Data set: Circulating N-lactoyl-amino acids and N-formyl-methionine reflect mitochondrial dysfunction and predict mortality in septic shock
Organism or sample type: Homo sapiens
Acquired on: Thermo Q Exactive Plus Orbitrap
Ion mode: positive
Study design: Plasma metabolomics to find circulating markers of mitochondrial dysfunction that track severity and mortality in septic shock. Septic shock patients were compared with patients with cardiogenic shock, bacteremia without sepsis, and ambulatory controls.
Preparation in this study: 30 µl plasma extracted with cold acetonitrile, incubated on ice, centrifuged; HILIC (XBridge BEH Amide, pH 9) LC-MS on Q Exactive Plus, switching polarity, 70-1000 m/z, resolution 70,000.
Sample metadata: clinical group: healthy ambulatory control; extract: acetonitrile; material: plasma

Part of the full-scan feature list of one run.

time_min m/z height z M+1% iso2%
1.40 98.071 6.7e6 - - -
1.40 139.074 6.6e6 - - -
1.40 83.060 2.3e6 - - -
1.43 118.123 2.6e6 - - -
1.43 88.076 1.7e6 - - -
1.44 164.136 2.0e6 - - -
1.44 279.232 1.4e6 - - -
1.46 180.159 2.6e6 - - -
1.46 854.569 1.6e6 1 51 -
1.46 585.270 1.5e6 - - -
1.48 832.584 9.4e6 1 49 -
1.48 792.589 7.1e6 1 49 -
1.48 818.605 3.2e6 1 56 -
1.48 790.574 3.1e6 1 53 -
1.48 830.569 2.9e6 1 60 -
1.48 820.620 2.0e6 1 47 -
1.48 149.117 1.4e6 - - -
1.50 806.570 1.1e8 1 51 -
1.50 810.600 6.7e7 1 50 16
1.50 808.584 6.3e7 1 45 -
1.50 834.600 1.7e7 1 53 29
1.50 86.950 1.4e7 - - -
1.50 794.605 1.1e7 1 47 24
1.50 766.574 9.7e6 1 45 -
1.50 89.617 6.1e6 - - -
1.50 804.554 3.2e6 1 53 -
1.50 90.065 3.1e6 - - -
1.50 86.949 3.1e6 - - -
1.50 89.841 2.5e6 - - -
1.50 820.584 1.6e6 1 55 -
1.50 764.559 1.5e6 1 57 -
1.50 794.568 1.4e6 1 42 -
1.52 782.570 2.6e8 1 48 27
1.52 780.554 4.8e7 1 50 -
1.52 87.061 8.2e6 1 3 -
1.52 768.589 7.6e6 1 47 21
1.52 796.584 4.7e6 1 53 20
1.52 84.395 4.0e6 1 9 -
1.52 87.398 1.8e6 1 13 -
1.52 90.176 1.6e6 - - -
1.54 86.950 1.7e7 - - -
1.54 87.062 6.5e6 1 4 -
1.54 84.508 3.7e6 1 4 -
1.54 742.574 2.2e6 1 54 -
1.54 768.553 2.0e6 1 54 -
1.54 754.539 1.9e6 1 38 -
1.54 764.522 1.9e6 1 44 -
1.56 758.570 2.4e8 1 46 -
1.56 786.600 4.6e7 1 48 18
1.56 756.554 1.2e7 1 49 -
1.56 84.395 6.1e6 1 6 -
1.56 772.585 3.9e6 1 46 -
1.56 730.539 2.5e6 1 51 -
1.56 87.174 2.2e6 - - -
1.56 744.554 2.1e6 1 52 -
1.56 744.589 1.9e6 1 48 -
1.58 760.584 9.7e7 1 40 11
1.58 732.554 7.1e6 1 47 -
1.58 84.282 3.1e6 - - -
1.58 734.569 2.6e6 1 42 12
1.58 84.619 1.8e6 - - -
1.58 746.568 1.6e6 1 46 12
1.60 146.063 2.2e7 1 6 4
1.60 195.088 6.6e6 1 8 -
1.60 114.091 2.2e6 1 13 -
1.62 703.575 2.5e7 1 44 11
1.62 381.367 2.3e7 1 21 2
1.62 701.559 2.1e7 1 41 -
1.62 426.358 2.1e7 1 26 -
1.62 403.361 1.7e7 - - -
1.62 729.590 9.5e6 - - -
1.62 675.543 6.9e6 1 38 -
1.62 398.326 6.8e6 - - -
1.62 811.665 3.4e6 1 47 -
1.62 372.311 3.4e6 1 22 -
1.62 394.295 2.9e6 1 22 -
1.62 396.311 2.9e6 1 27 -
1.62 731.605 2.8e6 1 43 11
1.62 689.559 2.5e6 1 41 -
1.62 757.621 2.0e6 - - -
1.62 758.626 2.0e6 - - -
1.62 785.650 1.9e6 1 57 -
1.62 673.528 1.8e6 1 45 -
1.64 370.295 1.9e7 1 22 2
1.64 480.345 5.2e6 1 24 -
1.64 570.356 2.8e6 1 35 -
1.64 74.096 2.7e6 - - -
1.64 392.279 2.0e6 - - -
1.66 524.371 8.5e7 1 29 5
1.66 568.340 1.7e7 1 33 -
1.66 358.295 5.4e6 1 22 -
1.68 522.356 1.5e8 1 29 -
1.68 544.340 9.8e7 1 30 -
1.68 546.357 1.1e7 1 29 -
1.68 368.279 1.0e7 1 23 -
1.68 510.356 8.7e6 1 28 -
1.68 184.073 3.6e6 1 5 -
1.70 496.340 4.2e8 1 27 5
1.70 520.340 1.7e8 1 28 -
1.70 542.324 1.2e7 1 32 -
1.70 526.293 8.2e6 1 29 -
1.70 344.279 7.4e6 1 19 -
1.70 508.376 2.5e6 1 32 -
1.70 356.279 2.4e6 1 30 -
1.70 366.264 1.4e6 1 21 -
1.72 342.264 8.8e6 1 22 2
1.72 502.293 6.7e6 1 30 -
1.72 518.323 5.4e6 1 28 -
1.72 991.672 4.2e6 1 51 17
1.72 554.393 2.1e6 1 29 -
1.74 494.324 1.1e7 1 24 -
1.74 100.076 9.2e6 1 5 -
1.74 480.309 4.9e6 1 26 -
1.74 482.325 4.9e6 1 26 5
1.74 482.360 2.4e6 1 25 -
1.76 478.293 5.1e6 1 22 -
1.78 184.060 4.4e6 1 8 -
1.78 468.309 3.7e6 1 24 4
1.78 454.293 2.8e6 1 28 3
1.81 403.361 3.9e6 - - -
1.81 400.342 1.9e6 1 24 -
1.83 100.076 1.4e8 1 0 -
1.83 101.079 7.9e6 1 2 -
1.83 398.326 1.4e6 1 25 -
1.85 181.072 7.4e6 1 8 -
1.87 370.295 5.6e6 1 25 -
1.87 381.367 5.5e6 1 20 3
1.87 192.159 2.0e6 1 10 -
1.93 123.055 1.8e6 - - -
1.99 388.254 3.8e6 1 16 3
1.99 344.228 3.3e6 1 16 -
1.99 118.086 2.1e6 - - -
2.01 432.280 2.6e6 1 18 4
2.05 185.128 2.1e7 1 10 -
2.05 118.086 1.8e6 - - -
2.09 126.091 1.5e6 1 8 -
2.21 153.066 5.2e7 1 7 -
2.21 568.339 3.5e6 1 36 -
2.27 524.371 1.9e7 1 29 -
2.29 153.066 5.2e7 1 7 -
2.29 523.359 9.9e6 - - -
2.29 154.069 4.0e6 1 6 -
2.31 496.340 1.3e8 1 26 5
2.31 520.340 4.8e7 1 28 -
2.33 136.039 3.8e6 1 8 -
2.35 154.050 1.5e6 1 9 -
2.37 494.324 4.0e6 1 27 -
2.37 554.392 1.8e6 1 29 5
2.37 482.324 1.8e6 1 25 5
2.37 328.248 1.8e6 - - -
2.37 183.113 1.7e6 1 11 -
2.39 526.292 2.1e6 1 34 -
2.41 518.322 5.2e6 1 27 -
2.41 502.292 2.1e6 1 30 -
2.41 468.308 1.7e6 1 26 4
2.43 316.248 1.4e7 1 19 -
2.43 478.293 1.8e6 1 28 -
2.43 480.309 1.7e6 1 26 -
2.47 314.232 1.2e7 1 18 3
2.57 172.040 1.4e6 - - -
2.59 312.217 2.6e6 1 19 -
2.61 121.072 6.1e6 1 2 -
2.65 172.040 2.3e6 1 5 5
2.67 199.083 2.1e6 1 7 -
2.71 116.071 4.2e6 1 5 -
2.71 146.081 2.6e6 - - -
2.82 154.098 1.2e7 1 8 -
2.82 146.081 4.1e6 1 7 1
2.86 310.201 1.2e7 1 19 2
2.88 291.236 1.6e7 1 16 2
2.88 288.217 1.3e7 1 15 1
3.02 312.217 7.3e6 1 19 2
3.02 161.103 3.4e6 1 6 -
3.10 159.028 1.8e7 1 5 -
3.12 295.066 5.3e6 1 12 -
3.12 175.002 4.3e6 1 5 7
3.16 137.046 9.6e7 1 5 -
3.16 286.201 5.3e7 1 16 1
3.16 247.144 3.3e7 1 14 1
3.16 188.071 4.0e6 1 12 -
3.16 273.084 2.3e6 1 9 -
3.18 250.105 2.6e7 1 9 -
3.18 332.243 5.4e6 - - -
3.20 114.061 6.6e6 - - -
3.20 113.035 2.3e6 - - -
3.22 284.185 9.5e6 1 17 -
3.22 136.048 8.9e6 - - -
3.24 249.107 4.7e6 - - -
3.24 118.086 1.5e6 - - -
3.26 114.066 1.5e9 1 0 -
3.26 227.125 2.7e8 1 9 -
3.26 172.119 1.5e6 - - -
3.28 115.069 6.8e7 1 2 -
3.28 115.063 1.7e7 1 5 -
3.28 228.122 6.3e6 1 6 -
3.30 114.108 2.4e6 - - -
3.32 115.063 1.7e7 - - -
3.32 114.080 1.6e6 - - -
3.34 114.052 2.3e6 - - -
3.35 114.069 1.4e7 1 10 -
3.35 114.071 6.3e6 - - -
3.37 166.072 3.0e6 1 7 -
3.37 248.059 2.3e6 1 11 5
3.39 127.039 1.7e6 1 9 -
3.41 260.186 1.0e7 1 14 1
3.41 247.092 2.7e6 1 10 -
3.43 223.096 3.6e6 1 13 -
3.43 181.086 2.1e6 1 12 -
3.43 115.050 2.1e6 - - -
3.47 116.107 4.5e6 1 6 -
3.47 271.092 3.6e6 1 11 2
3.56 181.053 8.0e6 1 7 5
3.56 150.113 1.6e6 1 6 -
3.64 245.150 2.5e6 1 13 -
3.66 243.134 8.2e6 1 12 1
3.68 199.083 4.0e6 1 7 -
3.68 181.072 3.4e6 1 7 1
3.68 100.051 3.0e6 1 3 6
3.68 280.154 2.1e6 1 17 -
3.70 265.118 1.2e8 1 14 1
3.70 130.050 1.3e7 1 5 -
3.70 713.067 5.8e6 1 11 80
3.70 711.070 5.0e6 1 11 -
3.70 338.050 3.4e6 - - -
3.70 91.054 2.9e6 1 8 -
3.70 248.092 2.8e6 1 14 -
3.70 717.061 2.7e6 1 7 41
3.70 84.044 2.6e6 1 5 -
3.70 709.073 2.6e6 1 10 -
3.70 340.047 2.5e6 - - -
3.70 446.053 2.1e6 - - -
3.70 129.066 1.8e6 1 4 -
3.70 247.108 1.7e6 1 16 -
3.70 336.053 1.7e6 - - -
3.70 444.056 1.7e6 - - -
3.70 304.129 1.5e6 1 14 -
3.72 304.212 1.0e7 1 16 2
3.72 240.102 2.8e6 1 16 -
3.74 239.091 1.6e6 1 10 -
3.74 170.118 1.4e6 - - -
3.76 169.061 3.3e7 1 7 1
3.78 130.061 1.0e7 1 4 1
3.80 121.028 5.9e6 1 7 -
3.80 196.060 2.3e6 1 9 -
3.80 364.196 2.1e6 1 18 -
3.82 255.227 4.2e7 1 12 1
3.82 186.113 8.3e6 1 10 -
3.82 128.071 7.8e6 1 6 -
3.82 258.170 2.0e6 1 14 -
3.84 146.027 5.7e6 1 6 5
3.86 246.170 9.3e6 1 14 1
3.88 137.046 4.9e6 1 5 -
3.88 122.081 1.5e6 1 4 -
3.92 162.076 3.7e6 1 7 -
4.03 244.154 3.6e6 1 13 -
4.03 118.123 1.9e6 1 6 -
4.03 118.086 1.5e6 - - -
4.07 249.061 3.7e6 1 12 -
4.07 138.055 3.5e6 1 8 -
4.07 159.092 2.6e6 1 12 -
4.08 205.097 1.1e8 1 12 -
4.08 188.071 7.2e7 1 12 -
4.08 227.079 1.7e7 1 12 -
4.08 175.071 1.1e7 1 7 1
4.08 243.053 9.4e6 1 12 7
4.08 409.187 2.8e6 1 24 -
4.08 146.060 2.4e6 1 8 -
4.10 118.065 2.8e6 1 8 11
4.10 114.066 2.2e6 - - -
4.12 166.086 2.5e8 1 10 -
4.12 120.081 1.1e8 1 0 -
4.12 121.084 9.4e6 1 4 -
4.12 103.054 8.6e6 1 7 -
4.12 209.092 8.5e6 1 10 -
4.12 192.105 4.7e6 1 8 5
4.12 231.074 3.6e6 1 12 -
4.12 175.079 3.0e6 1 9 5
4.12 149.060 2.4e6 1 9 -
4.12 131.049 2.2e6 - - -
4.12 107.049 1.4e6 1 9 -
4.14 235.173 4.1e7 1 12 1
4.14 281.113 2.4e6 1 13 -
4.14 303.095 1.9e6 1 16 -
4.14 192.065 1.7e6 1 11 -
4.14 210.050 1.5e6 1 12 -
4.16 296.149 1.8e6 - - -
4.16 220.064 1.7e6 1 10 -
4.18 232.154 2.6e7 1 11 1
4.18 490.286 1.6e6 1 23 -
4.20 446.259 3.5e6 1 20 4
4.20 246.108 1.5e6 1 12 -
4.22 402.233 4.8e6 1 17 -
4.24 132.102 3.1e8 1 0 -
4.24 86.096 9.8e7 1 6 -
4.24 133.105 2.1e7 1 2 1
4.24 358.207 3.7e6 1 15 3
4.24 118.086 2.3e6 - - -
4.24 176.066 1.7e6 1 6 -
4.28 314.181 2.2e6 1 13 -
4.30 94.065 3.3e6 1 12 -
4.30 115.087 1.7e6 1 5 -
4.32 267.059 1.3e7 1 9 1
4.32 277.105 1.6e6 1 14 -
4.34 202.119 7.4e6 1 9 -
4.34 253.128 1.6e6 - - -
4.34 270.155 1.6e6 - - -
4.36 242.100 2.1e7 1 10 -
4.36 220.118 1.6e7 1 10 1
4.36 276.181 5.8e6 1 14 1
4.36 258.074 1.6e6 1 9 -
4.40 246.108 3.9e6 1 10 -
4.42 86.096 1.0e8 1 5 -
4.44 132.102 2.2e8 1 0 -
4.44 133.105 1.5e7 1 3 -
4.44 176.066 1.6e6 1 8 -
4.46 86.097 7.7e7 1 6 -
4.46 130.086 2.2e7 1 6 1
4.46 148.097 5.9e6 1 6 -
4.46 84.081 3.3e6 1 6 -
4.48 172.097 2.0e6 1 8 -
4.52 139.050 1.0e7 1 6 -
4.52 244.079 8.1e6 1 8 1
4.52 160.097 4.4e6 1 7 -
4.52 146.081 3.9e6 1 6 -
4.52 184.058 2.0e6 - - -
4.52 175.058 2.0e6 1 5 -
4.54 158.118 3.1e6 1 8 -
4.54 168.063 3.0e6 1 6 -
4.54 142.086 2.9e6 1 8 -
4.56 104.107 1.7e8 1 5 -
4.56 150.058 4.6e7 1 5 5
4.56 218.139 2.9e7 1 11 1
4.56 221.158 2.7e7 1 11 1
4.56 133.032 1.2e7 1 5 4
4.58 246.095 2.7e6 1 8 -
4.60 196.986 1.4e6 - - -
4.64 140.068 1.2e7 1 6 -
4.64 283.163 1.1e7 1 12 -
4.64 257.147 8.1e6 1 10 -
4.64 221.186 7.5e6 1 11 -
4.64 156.042 1.7e6 - - -
4.66 144.102 6.3e8 1 0 -
4.66 118.086 4.0e8 1 0 -
4.66 287.196 9.1e7 1 15 1
4.66 261.181 6.9e7 1 13 1
4.66 145.105 4.9e7 1 3 -
4.66 247.202 2.5e7 1 13 1
4.66 119.090 2.2e7 1 2 -
4.66 235.165 1.8e7 1 12 -
4.66 166.084 1.2e7 1 9 -
4.66 309.178 7.4e6 1 13 -
4.68 84.081 4.6e6 1 5 -
4.70 130.086 5.8e7 1 7 -
4.70 144.097 2.5e6 - - -
4.72 202.155 1.6e7 1 10 -
4.74 176.139 4.4e6 1 9 -
4.74 178.086 1.6e6 1 9 -
4.76 104.107 1.8e8 1 5 -
4.76 411.049 4.4e6 1 11 -
4.77 182.081 7.2e7 1 9 -
4.77 165.055 1.3e7 1 9 -
4.77 136.076 1.2e7 1 9 -
4.77 123.044 4.0e6 1 7 -
4.77 119.049 1.9e6 1 8 -
4.77 147.044 1.6e6 1 12 -
4.79 286.128 2.0e6 1 14 7
4.81 138.055 5.5e7 1 8 -
4.81 316.150 2.9e6 1 13 -
4.81 119.049 2.1e6 1 7 -
4.83 119.016 9.5e6 1 4 4
4.83 203.053 8.8e6 1 6 1
4.83 180.049 6.3e6 1 5 -
4.83 136.043 1.9e6 - - -
4.85 158.067 3.5e6 1 4 7
4.87 160.097 2.6e8 1 8 1
4.87 72.081 5.0e7 1 3 -
4.87 148.097 7.2e6 1 7 -
4.87 319.186 5.2e6 1 13 -
4.87 118.082 1.5e6 - - -
4.89 218.150 1.1e7 1 9 -
4.89 243.101 3.2e6 1 7 4
4.89 212.103 3.1e6 1 11 -
4.89 773.077 1.5e6 1 20 30
4.89 523.048 1.4e6 1 16 22
4.91 126.022 5.5e7 1 2 5
4.91 262.165 4.2e6 1 13 -
4.93 171.076 2.6e7 1 7 -
4.93 85.028 2.2e6 - - -
4.95 104.071 1.7e7 1 4 -
4.95 205.120 1.6e6 - - -
4.97 204.123 7.8e8 1 10 1
4.97 207.142 7.6e7 1 10 1
4.97 407.239 1.4e7 - - -
4.97 226.105 7.1e6 1 9 -
4.97 85.028 6.9e6 1 5 -
4.97 410.257 2.6e6 - - -
4.99 432.270 1.6e6 - - -
5.01 229.155 4.8e7 1 12 -
5.01 146.081 1.8e7 1 6 -
5.01 168.063 1.8e6 - - -
